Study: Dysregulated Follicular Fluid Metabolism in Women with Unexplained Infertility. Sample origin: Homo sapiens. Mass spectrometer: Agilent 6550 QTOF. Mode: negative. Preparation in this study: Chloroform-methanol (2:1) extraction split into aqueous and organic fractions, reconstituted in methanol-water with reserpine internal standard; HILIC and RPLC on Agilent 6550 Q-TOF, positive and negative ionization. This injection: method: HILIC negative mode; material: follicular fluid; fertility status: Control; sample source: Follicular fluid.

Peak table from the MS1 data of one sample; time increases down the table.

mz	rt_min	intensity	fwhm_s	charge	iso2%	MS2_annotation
393.068	16.30	1.9e3	19	-	-
491.193	16.36	1.4e5	15	1	5
116.035	16.36	8.1e4	30	-	-
116.048	16.36	7.9e4	30	-	-
134.892	16.36	1.7e4	146	-	-
196.984	16.36	1.7e3	32	-	-
513.174	16.36	1.6e3	19	1	-
116.995	16.36	1.3e3	64	-	-
204.990	16.36	1.2e3	46	-	-
152.996	16.36	1.2e3	49	-	-
245.092	16.41	2.8e6	30	1	1	C13H13N2O3-
203.082	16.41	1.8e5	30	1	1	C11H11N2O2-
201.102	16.41	7.2e4	30	1	-	C12H13N2O-
281.068	16.41	1.7e4	30	1	33
142.065	16.41	1.6e4	30	1	-
265.146	16.41	1.3e4	23	1	-
130.065	16.41	1.1e4	26	1	-
117.047	16.41	6.4e3	26	-	-
183.091	16.41	3.9e3	30	1	-
159.091	16.41	2.8e3	30	-	-
186.054	16.41	2.8e3	35	-	-
199.086	16.41	1.9e3	32	-	-
157.077	16.41	1.3e3	30	-	-
144.044	16.41	1.2e3	38	-	-
215.001	16.41	1.1e3	30	-	-
218.988	16.46	1.9e3	35	-	-
341.011	16.51	1.9e3	22	-	-
177.903	16.51	1.3e3	20	-	-
153.867	16.58	5.4e3	51	1	57
158.977	16.58	3.0e3	26	1	-
339.013	16.58	2.5e3	16	-	-
136.863	16.58	2.0e3	28	-	-
130.888	16.58	1.9e3	26	-	-
258.919	16.68	3.8e3	20	-	-
128.891	16.68	1.8e3	26	-	-
198.953	16.72	2.5e3	23	1	-
161.841	16.77	1.3e4	18	-	-
159.844	16.77	1.1e4	16	-	-
259.814	16.77	8.9e3	140	-	-
163.838	16.77	6.6e3	19	-	-
130.965	16.77	4.1e3	31	-	-
256.820	16.77	2.1e3	101	-	-
174.955	16.79	3.5e4	35	1	-
255.820	16.79	2.7e4	133	-	-
166.832	16.79	6.3e3	30	-	-
165.835	16.79	2.3e3	15	-	-
258.818	16.79	2.0e3	68	-	-
219.844	16.83	3.4e4	138	-	-
257.817	16.83	2.6e4	133	-	-
222.840	16.83	2.0e3	44	-	-
253.826	16.83	1.7e3	36	-	-
375.048	16.83	1.4e3	18	1	-
335.928	16.83	1.2e3	21	-	-
221.841	16.84	2.1e4	144	-	-
223.838	16.84	4.7e3	125	-	-
166.922	16.84	2.3e3	174	-	-
373.902	16.84	1.2e3	32	-	-
146.959	16.88	1.2e3	30	-	-
160.841	16.90	1.7e5	25	-	-
162.838	16.90	1.6e5	25	-	-
164.835	16.90	4.7e4	24	-	-
161.947	16.90	1.4e3	35	-	-
201.833	16.90	1.1e3	132	-	-
158.845	16.93	8.9e3	25	-	-
203.799	16.95	1.2e3	76	-	-
112.938	17.11	1.2e3	12	-	-
174.827	17.13	2.9e4	31	-	-
440.561	17.13	2.1e3	14	-	-
154.931	17.13	1.9e3	31	-	-
156.929	17.13	1.2e3	16	-	-
170.832	17.14	8.5e4	31	-	-
171.832	17.14	4.7e3	33	-	-
304.698	17.14	3.2e3	13	-	-
175.827	17.14	1.5e3	37	-	-
138.868	17.14	1.3e3	24	-	-
172.829	17.16	6.9e4	31	-	-
168.835	17.16	5.2e4	32	-	-
176.825	17.16	7.9e3	32	-	-
306.696	17.16	3.7e3	13	-	-
308.693	17.16	3.6e3	13	1	67
442.559	17.16	2.8e3	13	1	103
446.555	17.16	2.1e3	12	1	66
136.869	17.16	2.0e3	30	-	-
194.867	17.16	1.5e3	43	-	-
302.700	17.16	1.1e3	13	-	-
173.830	17.18	4.2e3	32	-	-
158.908	17.18	2.3e3	24	-	-
110.941	17.18	1.7e3	16	-	-
192.869	17.18	1.2e3	28	-	-
134.868	17.21	1.8e3	37	-	-
257.068	17.41	1.2e3	43	-	-
175.042	17.43	1.5e4	107	-	-
253.825	17.50	1.9e3	85	-	-
184.875	17.58	5.1e3	141	-	-
176.042	17.62	1.7e3	77	-	-
261.812	17.62	1.3e3	101	-	-
220.844	17.69	3.0e3	141	-	-
247.040	17.69	2.1e3	74	-	-
371.904	17.69	1.2e3	77	-	-
186.872	17.70	2.1e3	112	-	-
